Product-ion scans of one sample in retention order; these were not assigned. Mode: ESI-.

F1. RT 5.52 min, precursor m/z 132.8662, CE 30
mass: [129.3593, 132.8662]
i: [1, 100]

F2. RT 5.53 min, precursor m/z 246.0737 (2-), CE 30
mass: [88.6955, 89.5853, 96.9585, 112.3160, 146.7183, 156.4548, 200.6313, 246.0737, 384.8964, 395.1865]
i: [3, 3, 67, 3, 3, 3, 6, 100, 3, 16]

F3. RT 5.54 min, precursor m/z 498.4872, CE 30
mass: [498.1160, 498.1538, 498.2876, 498.4241, 498.4638, 498.5052]
i: [1, 1, 100, 1, 1, 1]

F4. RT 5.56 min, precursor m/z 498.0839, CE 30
mass: [55.3646, 55.3680, 124.5681]
i: [100, 34, 31]

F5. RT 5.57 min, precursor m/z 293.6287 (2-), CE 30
mass: [59.0121, 66.3485, 73.4057, 96.9438, 96.9584, 119.2125, 174.3060, 200.5948, 262.8968, 293.6288]
i: [1, 1, 1, 1, 3, 1, 1, 2, 1, 100]

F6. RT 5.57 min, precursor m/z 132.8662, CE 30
mass: [109.8843, 115.0022, 132.8662]
i: [1, 1, 100]

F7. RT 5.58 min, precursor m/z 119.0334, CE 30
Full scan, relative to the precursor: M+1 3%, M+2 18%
mass: [59.0123, 72.4165, 75.0810, 79.6519, 99.4862]
i: [100, 18, 16, 17, 19]

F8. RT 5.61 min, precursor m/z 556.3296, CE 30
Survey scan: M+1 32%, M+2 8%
mass: [139.0786, 496.3351, 556.3293]
i: [1, 1, 100]

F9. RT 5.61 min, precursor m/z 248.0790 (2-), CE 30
mass: [119.0520, 184.0004, 184.5029, 248.0781]
i: [69, 22, 6, 100]

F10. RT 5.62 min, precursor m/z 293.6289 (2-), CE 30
mass: [106.4717, 198.7113, 198.7327, 220.8234, 254.1544, 277.7951, 293.6282, 304.2213, 357.9732, 396.3555]
i: [2, 5, 7, 2, 2, 2, 100, 3, 2, 3]

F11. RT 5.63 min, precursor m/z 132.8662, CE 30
mass: [55.0604, 73.9735, 115.0025, 123.0956, 132.8662]
i: [1, 1, 1, 2, 100]

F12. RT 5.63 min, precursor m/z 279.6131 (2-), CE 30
mass: [96.9585, 199.6640, 279.6131, 462.2667, 463.2698]
i: [36, 2, 100, 20, 2]

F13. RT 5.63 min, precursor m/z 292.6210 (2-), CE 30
mass: [50.4835, 56.7146, 96.9586, 138.5303, 197.2385, 197.2608, 199.9587, 292.6211, 337.2616, 432.0001]
i: [1, 1, 2, 1, 9, 2, 1, 100, 1, 2]

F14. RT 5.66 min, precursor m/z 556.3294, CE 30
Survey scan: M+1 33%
mass: [139.0777, 139.0914, 197.1431, 556.3294]
i: [1, 1, 1, 100]

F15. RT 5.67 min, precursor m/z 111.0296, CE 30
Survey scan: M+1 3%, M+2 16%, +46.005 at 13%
mass: [67.6415, 84.0189, 111.0299]
i: [18, 100, 40]

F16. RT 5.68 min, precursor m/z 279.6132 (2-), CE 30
mass: [69.9014, 96.9585, 279.6131, 462.2667, 463.2687]
i: [1, 33, 100, 16, 2]

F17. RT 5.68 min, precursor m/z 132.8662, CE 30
mass: [72.9701, 75.5355, 78.7378, 79.2724, 94.5131, 115.0017, 132.8662]
i: [1, 1, 1, 1, 1, 1, 100]

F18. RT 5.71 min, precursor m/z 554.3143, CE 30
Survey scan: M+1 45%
mass: [61.5896, 61.5934, 254.7181, 554.3138]
i: [3, 1, 1, 100]

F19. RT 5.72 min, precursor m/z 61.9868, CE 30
mass: [61.9868]
i: [100]

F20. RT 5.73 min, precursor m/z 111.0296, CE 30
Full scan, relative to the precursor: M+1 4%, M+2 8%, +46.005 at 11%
mass: [61.2947, 74.6285, 79.8092, 84.0188, 87.7494, 100.6209, 111.0296]
i: [13, 15, 13, 97, 14, 13, 100]

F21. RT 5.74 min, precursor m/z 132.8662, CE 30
mass: [50.9793, 72.9917, 73.0272, 74.9748, 132.8662]
i: [1, 1, 1, 1, 100]

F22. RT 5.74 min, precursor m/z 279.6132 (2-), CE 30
mass: [96.9586, 110.8593, 199.7708, 200.9259, 202.1117, 236.9031, 244.1324, 279.6132, 375.7639, 462.2683]
i: [15, 2, 5, 10, 2, 3, 2, 100, 2, 7]

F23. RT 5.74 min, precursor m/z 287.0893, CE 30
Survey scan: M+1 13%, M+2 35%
mass: [96.9584, 183.9277, 215.0919]
i: [100, 11, 11]

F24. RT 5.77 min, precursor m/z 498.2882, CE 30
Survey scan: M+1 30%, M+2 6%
mass: [55.3647, 55.3674, 201.5522, 265.9646, 498.2878]
i: [2, 1, 1, 1, 100]

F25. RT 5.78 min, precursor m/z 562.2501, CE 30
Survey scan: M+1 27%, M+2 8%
mass: [53.5875, 482.2928]
i: [3, 100]

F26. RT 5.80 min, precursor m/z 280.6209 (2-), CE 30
mass: [70.1531, 70.1581, 96.9585, 280.6208, 464.2816, 465.2852]
i: [1, 1, 11, 100, 5, 1]

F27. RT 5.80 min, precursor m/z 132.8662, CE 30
mass: [59.6053, 96.0017, 110.6891, 115.0020, 126.7694, 132.8662]
i: [1, 1, 1, 1, 1, 100]

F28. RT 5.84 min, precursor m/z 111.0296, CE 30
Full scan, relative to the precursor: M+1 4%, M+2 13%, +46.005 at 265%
mass: [80.4542, 84.0189, 86.2784, 111.0299]
i: [20, 75, 19, 100]

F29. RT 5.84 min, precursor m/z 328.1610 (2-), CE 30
mass: [55.0174, 57.0331, 59.0123, 75.0072, 85.0279, 96.9584, 113.0227, 328.1611, 481.2979, 581.3106]
i: [2, 3, 3, 36, 22, 47, 8, 100, 30, 7]

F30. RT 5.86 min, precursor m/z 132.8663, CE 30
mass: [71.0114, 72.9915, 115.0019, 132.8662]
i: [1, 2, 1, 100]

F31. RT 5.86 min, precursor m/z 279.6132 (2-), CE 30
mass: [82.8279, 96.9585, 97.2575, 194.9995, 197.7778, 200.9257, 215.4847, 236.9031, 279.6131, 462.2675]
i: [2, 17, 2, 2, 11, 8, 2, 3, 100, 9]

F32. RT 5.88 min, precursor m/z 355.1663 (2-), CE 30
mass: [59.0124, 85.0280, 113.0227, 149.0594, 193.0487, 200.3098, 267.1502, 267.6517, 535.3071, 536.3109]
i: [10, 24, 47, 16, 50, 17, 100, 18, 84, 15]

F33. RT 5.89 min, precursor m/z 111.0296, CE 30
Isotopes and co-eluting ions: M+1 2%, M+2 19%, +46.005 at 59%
mass: [62.9720, 84.0187, 93.9463, 111.0294]
i: [25, 62, 31, 100]

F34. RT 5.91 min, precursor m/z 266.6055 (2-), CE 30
mass: [91.9040, 96.9583, 140.4688, 224.1839, 225.9437, 266.6055, 341.3255, 342.1321, 430.4106, 436.2498]
i: [1, 7, 1, 1, 1, 100, 1, 1, 1, 5]

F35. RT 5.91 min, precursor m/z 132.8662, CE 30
mass: [71.0121, 75.0069, 111.8697, 132.8662]
i: [1, 1, 1, 100]

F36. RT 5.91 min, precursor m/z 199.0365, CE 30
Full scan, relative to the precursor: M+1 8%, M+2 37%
mass: [67.8630, 71.5525, 73.0412, 75.6275, 87.0076, 94.4416, 108.1825, 112.5455, 173.2861]
i: [84, 94, 75, 74, 100, 81, 81, 89, 77]

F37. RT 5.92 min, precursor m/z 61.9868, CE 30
mass: [61.9868]
i: [100]

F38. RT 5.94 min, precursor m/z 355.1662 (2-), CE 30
mass: [59.0122, 71.0122, 85.0279, 95.0121, 99.0072, 113.0228, 267.1503, 267.6519, 535.3076, 536.3123]
i: [14, 11, 27, 12, 11, 45, 100, 17, 82, 16]

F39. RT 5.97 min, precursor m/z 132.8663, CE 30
mass: [71.1444, 115.0022, 132.8662]
i: [1, 2, 100]

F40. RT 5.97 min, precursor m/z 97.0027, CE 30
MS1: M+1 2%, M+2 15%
mass: [73.0936, 78.9574, 97.0027]
i: [44, 100, 83]

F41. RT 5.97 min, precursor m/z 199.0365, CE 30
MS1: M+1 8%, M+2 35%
mass: [81.9228, 95.0571, 108.0541, 181.0492]
i: [76, 63, 66, 100]

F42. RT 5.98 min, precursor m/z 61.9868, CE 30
mass: [61.9868]
i: [100]

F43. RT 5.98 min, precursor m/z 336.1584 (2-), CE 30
mass: [75.0070, 85.0277, 87.9823, 92.6479, 96.9585, 104.7642, 336.1582, 345.1779, 497.2899]
i: [16, 5, 4, 4, 23, 3, 100, 3, 8]

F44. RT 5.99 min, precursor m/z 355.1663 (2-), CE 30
mass: [59.0124, 85.0278, 113.0229, 172.5048, 198.7171, 267.1506, 267.6541, 304.2068, 403.0954, 535.3096]
i: [12, 29, 46, 7, 19, 100, 12, 9, 9, 82]

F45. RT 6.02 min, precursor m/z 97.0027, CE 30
mass: [77.0142, 78.9575, 97.0026]
i: [25, 34, 100]

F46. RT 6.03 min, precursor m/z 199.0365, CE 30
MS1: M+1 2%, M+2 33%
mass: [51.0509, 87.0070, 185.9026]
i: [53, 100, 64]

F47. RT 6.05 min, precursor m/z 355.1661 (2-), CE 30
mass: [59.0121, 85.0280, 99.0070, 113.0226, 175.0241, 198.7255, 267.1502, 267.6520, 535.3077, 536.3106]
i: [7, 24, 10, 47, 7, 22, 100, 21, 88, 18]

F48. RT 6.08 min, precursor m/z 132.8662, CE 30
mass: [56.2740, 67.2868, 72.9913, 115.0022, 132.8662]
i: [1, 1, 2, 2, 100]

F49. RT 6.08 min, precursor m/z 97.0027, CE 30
mass: [78.9577, 81.9517, 97.0034]
i: [79, 100, 81]

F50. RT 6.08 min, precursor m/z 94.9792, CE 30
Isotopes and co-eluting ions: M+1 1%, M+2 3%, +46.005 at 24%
mass: [76.9684, 79.9558, 94.9792]
i: [6, 59, 100]

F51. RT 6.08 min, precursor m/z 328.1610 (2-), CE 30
mass: [75.0072, 85.0281, 96.9584, 113.0231, 141.8935, 239.9061, 328.1608, 407.3347, 481.2977, 581.3156]
i: [44, 16, 51, 6, 18, 6, 100, 4, 36, 4]

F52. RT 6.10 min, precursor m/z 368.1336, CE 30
mass: [119.0486, 134.0357, 135.0394, 173.0443, 174.0471, 191.0548, 192.0585, 193.0492, 194.0524, 368.1338]
i: [100, 8, 7, 20, 15, 26, 19, 19, 24, 6]

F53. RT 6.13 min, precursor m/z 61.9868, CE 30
mass: [61.9868]
i: [100]

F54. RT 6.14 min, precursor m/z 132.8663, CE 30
mass: [60.0545, 71.0122, 75.0071, 115.0022, 132.8662]
i: [1, 1, 2, 1, 100]

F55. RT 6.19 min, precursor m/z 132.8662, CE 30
mass: [57.7693, 64.1919, 74.4123, 82.1188, 89.4803, 115.0018, 132.8662]
i: [1, 1, 1, 1, 1, 2, 100]

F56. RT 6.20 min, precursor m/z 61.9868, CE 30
mass: [55.9402, 61.9868]
i: [1, 100]

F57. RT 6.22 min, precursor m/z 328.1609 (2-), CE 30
mass: [71.0123, 75.0071, 85.0278, 98.4012, 113.0223, 119.5965, 328.1614, 463.2895, 481.2976, 581.3177]
i: [6, 34, 22, 5, 7, 5, 100, 11, 35, 7]

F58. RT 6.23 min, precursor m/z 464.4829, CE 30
mass: [74.0231, 402.2999]
i: [100, 10]

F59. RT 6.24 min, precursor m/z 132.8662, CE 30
mass: [62.6453, 68.0298, 69.1125, 76.6207, 92.2195, 132.8663]
i: [4, 4, 3, 3, 3, 100]

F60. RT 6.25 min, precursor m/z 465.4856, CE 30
mass: [74.0231, 75.0265, 403.3024]
i: [100, 9, 10]

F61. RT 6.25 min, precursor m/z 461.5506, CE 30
mass: [109.5990, 189.8103, 194.7592, 372.3590]
i: [100, 81, 80, 99]

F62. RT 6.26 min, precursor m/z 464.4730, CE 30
mass: [74.0231, 116.0714, 402.3000]
i: [100, 3, 8]

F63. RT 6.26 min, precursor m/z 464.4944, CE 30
mass: [74.0231, 116.0717, 402.3005]
i: [100, 4, 9]

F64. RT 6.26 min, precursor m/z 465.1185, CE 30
mass: [74.0231, 75.0265, 403.3028]
i: [100, 9, 10]

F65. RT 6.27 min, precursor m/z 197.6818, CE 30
mass: [58.5953, 94.7635, 102.2853, 129.4397, 137.0559, 142.1740, 148.2275, 162.7865]
i: [98, 82, 91, 81, 83, 80, 88, 100]

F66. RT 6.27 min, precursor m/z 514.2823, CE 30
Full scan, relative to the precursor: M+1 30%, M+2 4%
mass: [514.0975, 514.2822, 514.4254, 514.4611]
i: [1, 100, 1, 1]

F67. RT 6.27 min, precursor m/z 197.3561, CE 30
mass: [60.8977, 74.4328, 78.4250, 83.6371, 85.0269, 127.3806, 195.5141]
i: [97, 86, 81, 68, 100, 79, 86]

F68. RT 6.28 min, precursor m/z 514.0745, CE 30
mass: [514.1392, 514.2822, 514.4265, 514.4647]
i: [1, 100, 1, 1]

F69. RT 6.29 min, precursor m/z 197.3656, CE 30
mass: [55.1470, 55.2980, 59.4813, 65.8438, 80.9885]
i: [90, 87, 85, 83, 100]

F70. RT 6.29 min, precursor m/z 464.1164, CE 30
mass: [74.0231, 116.0716, 402.3012]
i: [100, 4, 9]

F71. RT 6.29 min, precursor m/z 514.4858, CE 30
mass: [57.1417, 57.1453, 128.5665]
i: [100, 32, 35]

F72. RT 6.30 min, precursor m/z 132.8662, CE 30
mass: [65.1942, 68.0363, 82.4237, 99.5520, 112.1195, 116.5230, 132.8662]
i: [2, 2, 2, 3, 2, 2, 100]

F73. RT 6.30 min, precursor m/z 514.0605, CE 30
mass: [514.1023, 514.2821, 514.4655, 514.5100]
i: [1, 100, 1, 1]

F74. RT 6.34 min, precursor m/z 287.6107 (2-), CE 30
mass: [68.1622, 96.9586, 144.1216, 208.0106, 283.1484, 287.6105, 322.7940, 457.9076, 475.6248, 478.2608]
i: [2, 27, 1, 2, 1, 100, 2, 2, 1, 14]

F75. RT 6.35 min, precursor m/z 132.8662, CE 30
mass: [53.3798, 55.7127, 66.6424, 67.8092, 78.9898, 112.4092, 132.8662]
i: [1, 1, 1, 1, 1, 1, 100]

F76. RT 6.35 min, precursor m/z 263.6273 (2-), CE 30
mass: [74.0232, 96.9585, 263.6272, 453.2305, 454.2327]
i: [68, 16, 100, 36, 5]

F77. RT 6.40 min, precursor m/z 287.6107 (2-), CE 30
mass: [96.9585, 199.7513, 287.6106, 478.2610]
i: [41, 3, 100, 19]

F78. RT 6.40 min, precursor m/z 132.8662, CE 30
mass: [51.7272, 69.5991, 132.8662]
i: [1, 1, 100]

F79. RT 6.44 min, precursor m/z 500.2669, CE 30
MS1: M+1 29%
mass: [85.9472, 393.8336, 464.3033, 471.0945, 500.2671]
i: [1, 1, 2, 1, 100]

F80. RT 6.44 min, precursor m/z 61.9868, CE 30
mass: [50.9458, 61.9868]
i: [1, 100]

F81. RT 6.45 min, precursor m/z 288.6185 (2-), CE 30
mass: [72.1528, 96.9585, 199.7287, 288.6184, 480.2774]
i: [1, 14, 1, 100, 6]

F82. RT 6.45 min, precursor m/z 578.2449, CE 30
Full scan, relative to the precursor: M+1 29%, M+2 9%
mass: [498.2879]
i: [100]

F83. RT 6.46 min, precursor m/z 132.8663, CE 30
mass: [51.0730, 100.5433, 132.8662]
i: [1, 1, 100]

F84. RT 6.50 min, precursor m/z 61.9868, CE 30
mass: [61.9868]
i: [100]

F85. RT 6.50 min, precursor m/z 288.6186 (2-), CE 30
mass: [50.9800, 72.9916, 95.5774, 96.9585, 152.8570, 175.0228, 199.7317, 288.6182, 347.5187, 480.2774]
i: [3, 3, 3, 20, 3, 3, 10, 100, 3, 10]

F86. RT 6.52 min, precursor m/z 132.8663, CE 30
mass: [111.9266, 132.8662]
i: [1, 100]

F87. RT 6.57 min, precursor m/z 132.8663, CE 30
mass: [66.5009, 71.3606, 91.8407, 115.0012, 125.8147, 132.8662]
i: [1, 1, 1, 2, 1, 100]

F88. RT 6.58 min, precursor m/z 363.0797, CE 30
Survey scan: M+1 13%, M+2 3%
mass: [181.0353]
i: [100]

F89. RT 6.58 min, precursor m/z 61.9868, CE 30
mass: [61.9868]
i: [100]

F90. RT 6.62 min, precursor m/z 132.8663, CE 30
mass: [62.0245, 66.9333, 77.0981, 115.0021, 132.8663]
i: [1, 1, 1, 1, 100]

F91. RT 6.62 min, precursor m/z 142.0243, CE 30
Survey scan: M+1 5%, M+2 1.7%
mass: [56.7339, 58.6618, 71.0234]
i: [63, 68, 100]

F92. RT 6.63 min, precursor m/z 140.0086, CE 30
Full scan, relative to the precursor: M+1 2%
mass: [57.1096, 66.3453, 70.2293, 71.0858, 78.2790, 97.0025, 101.9662]
i: [10, 10, 10, 10, 10, 100, 11]

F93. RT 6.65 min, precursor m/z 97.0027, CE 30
mass: [60.9836, 78.9575, 97.0030]
i: [20, 30, 100]

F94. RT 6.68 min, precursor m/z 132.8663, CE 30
mass: [52.0289, 57.5391, 59.8500, 97.8507, 121.5035, 132.8663]
i: [1, 1, 1, 1, 1, 100]

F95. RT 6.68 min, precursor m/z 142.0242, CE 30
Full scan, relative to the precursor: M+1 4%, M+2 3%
mass: [53.6857, 58.8648, 60.2654, 76.2838, 79.3444, 96.9573, 111.5571]
i: [85, 85, 78, 100, 96, 94, 96]

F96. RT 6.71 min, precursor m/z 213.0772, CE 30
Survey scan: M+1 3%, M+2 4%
mass: [63.9609, 64.9686, 92.0490, 137.0451, 140.9998, 147.0997, 149.1152, 177.9019, 197.9911, 213.0770]
i: [2, 14, 2, 2, 1, 5, 9, 8, 2, 100]

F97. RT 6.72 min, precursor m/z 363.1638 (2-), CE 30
mass: [59.0123, 71.0122, 85.0279, 95.0118, 99.0070, 113.0230, 275.1481, 275.6491, 363.1642, 551.3035]
i: [6, 4, 14, 4, 5, 35, 100, 15, 13, 56]

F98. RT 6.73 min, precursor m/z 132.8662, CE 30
mass: [61.6272, 84.9314, 127.4704, 132.8662]
i: [1, 1, 1, 100]

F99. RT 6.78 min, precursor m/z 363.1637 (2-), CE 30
mass: [59.0124, 75.0075, 85.0280, 99.0074, 113.0229, 275.1475, 275.6494, 297.2136, 404.3210, 551.3030]
i: [7, 7, 11, 7, 40, 100, 6, 6, 7, 67]

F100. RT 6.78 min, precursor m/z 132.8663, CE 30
mass: [81.6077, 86.6022, 111.8226, 120.1692, 132.8662]
i: [1, 1, 1, 1, 100]

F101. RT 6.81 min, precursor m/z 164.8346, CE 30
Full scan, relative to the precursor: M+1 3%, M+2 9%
mass: [75.0069, 121.0272, 164.8347]
i: [1, 1, 100]

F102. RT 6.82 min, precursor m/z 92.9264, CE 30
mass: [55.1187, 55.4914, 61.5878, 77.9167, 90.0131, 92.9264]
i: [5, 4, 4, 5, 5, 100]

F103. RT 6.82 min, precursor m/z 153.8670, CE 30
mass: [111.0291, 143.0443, 153.8670]
i: [2, 1, 100]

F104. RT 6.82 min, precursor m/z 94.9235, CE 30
mass: [58.9184, 69.2146, 74.4199, 77.2373, 93.1515, 94.9234]
i: [5, 5, 5, 4, 5, 100]

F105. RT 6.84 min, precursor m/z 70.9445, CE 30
mass: [50.8109, 70.9443]
i: [81, 100]

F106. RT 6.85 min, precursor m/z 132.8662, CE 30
mass: [71.6010, 115.9190, 132.8662]
i: [1, 6, 100]

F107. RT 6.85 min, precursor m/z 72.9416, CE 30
mass: [51.5778, 58.4514]
i: [100, 99]

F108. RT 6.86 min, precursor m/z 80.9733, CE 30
mass: [50.4958]
i: [100]

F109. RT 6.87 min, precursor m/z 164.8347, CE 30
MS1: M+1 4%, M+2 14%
mass: [65.9729, 75.0069, 77.0796, 121.9978, 164.8353]
i: [1, 1, 1, 2, 100]

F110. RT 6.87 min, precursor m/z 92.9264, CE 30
mass: [54.6222, 55.8522, 68.7632, 82.4202, 92.9264]
i: [12, 13, 13, 13, 100]

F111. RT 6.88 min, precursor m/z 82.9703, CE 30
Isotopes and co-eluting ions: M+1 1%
mass: [66.9577, 68.2338, 75.4525]
i: [100, 81, 74]

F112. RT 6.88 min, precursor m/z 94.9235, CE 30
mass: [76.9684, 94.9233]
i: [20, 100]

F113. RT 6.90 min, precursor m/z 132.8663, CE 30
mass: [72.8417, 115.9191, 124.6545, 132.8663]
i: [2, 10, 2, 100]

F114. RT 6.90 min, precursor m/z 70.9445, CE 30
mass: [50.2717, 51.3237, 52.5118, 56.6311, 59.1440, 59.6820, 61.6794, 61.6832, 62.1980, 65.9376]
i: [98, 100, 91, 91, 96, 96, 93, 94, 93, 96]

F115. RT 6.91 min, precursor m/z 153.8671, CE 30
mass: [69.9417, 153.8671]
i: [1, 100]

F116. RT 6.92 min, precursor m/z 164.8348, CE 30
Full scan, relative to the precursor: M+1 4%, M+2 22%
mass: [75.0071, 121.0276, 164.8353]
i: [2, 1, 100]

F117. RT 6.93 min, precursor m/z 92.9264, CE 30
mass: [55.7606, 68.1813, 72.0282, 92.9264]
i: [4, 4, 4, 100]

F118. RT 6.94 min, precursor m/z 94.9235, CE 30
mass: [58.4424, 94.9234]
i: [6, 100]

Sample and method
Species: Homo sapiens
Mass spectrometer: Thermo Q Exactive Plus Orbitrap
Preparation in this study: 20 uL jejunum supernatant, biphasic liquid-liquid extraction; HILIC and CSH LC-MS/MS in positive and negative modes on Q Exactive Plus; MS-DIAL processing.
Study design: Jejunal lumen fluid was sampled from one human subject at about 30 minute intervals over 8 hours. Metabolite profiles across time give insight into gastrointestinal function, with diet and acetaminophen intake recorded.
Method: HILIC, negative mode
Material: jejunum lumen supernatant
Time: time point 8
Run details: factor: Time point 8
Project: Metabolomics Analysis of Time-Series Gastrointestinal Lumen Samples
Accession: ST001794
